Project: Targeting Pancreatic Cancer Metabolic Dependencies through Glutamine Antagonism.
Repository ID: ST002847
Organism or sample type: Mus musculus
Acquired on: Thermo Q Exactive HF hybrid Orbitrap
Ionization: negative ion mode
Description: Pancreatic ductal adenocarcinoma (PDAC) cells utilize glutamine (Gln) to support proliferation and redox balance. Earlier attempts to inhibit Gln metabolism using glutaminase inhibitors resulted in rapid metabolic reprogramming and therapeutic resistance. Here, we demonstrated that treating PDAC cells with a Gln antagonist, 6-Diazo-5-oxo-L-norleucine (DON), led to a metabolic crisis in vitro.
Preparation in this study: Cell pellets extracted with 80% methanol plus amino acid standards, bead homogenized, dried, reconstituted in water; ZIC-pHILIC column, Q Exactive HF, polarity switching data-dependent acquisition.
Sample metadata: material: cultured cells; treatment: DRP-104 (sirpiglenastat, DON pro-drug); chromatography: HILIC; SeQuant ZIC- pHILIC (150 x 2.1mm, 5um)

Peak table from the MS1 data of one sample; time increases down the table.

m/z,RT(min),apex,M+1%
121.8951,24.79,1.7e5,-
78.0157,24.79,1.6e5,-
121.9635,24.79,1.4e5,-
78.0340,24.79,1.4e5,-
487.5004,24.79,1.4e5,-
507.0360,24.79,1.4e5,-
303.9079,24.79,9.8e4,-
78.0219,24.79,9.3e4,-
507.3323,24.79,9.3e4,-
157.1222,24.79,9.1e4,-
93.7598,24.79,8.6e4,-
77.9728,24.79,7.4e4,-
111.2295,24.79,7.3e4,-
77.9844,24.79,6.8e4,-
314.9173,24.79,6.3e4,-
654.7848,24.83,1.9e5,-
601.8040,24.83,1.8e5,-
229.7520,24.83,1.5e5,-
398.9772,24.83,1.3e5,-
487.8602,24.83,1.3e5,-
180.9253,24.83,1.3e5,-
696.7698,24.83,1.2e5,-
908.7028,24.83,1.2e5,-
333.4519,24.83,1.2e5,-
296.9182,24.83,1.1e5,-
78.0457,24.83,1.1e5,-
772.2415,24.83,1.1e5,-
87.2636,24.83,1.1e5,-
134.9717,24.83,1.0e5,-
111.2321,24.83,8.9e4,-
293.7101,24.83,8.7e4,-
203.0039,24.83,7.2e4,-
78.0123,24.83,6.9e4,-
81.9897,24.83,6.3e4,-
220.9177,24.83,6.3e4,-
384.8743,24.83,6.2e4,-
111.2362,24.83,6.0e4,-
100.0002,24.86,2.0e5,-
78.0070,24.86,2.0e5,-
163.4517,24.86,1.9e5,-
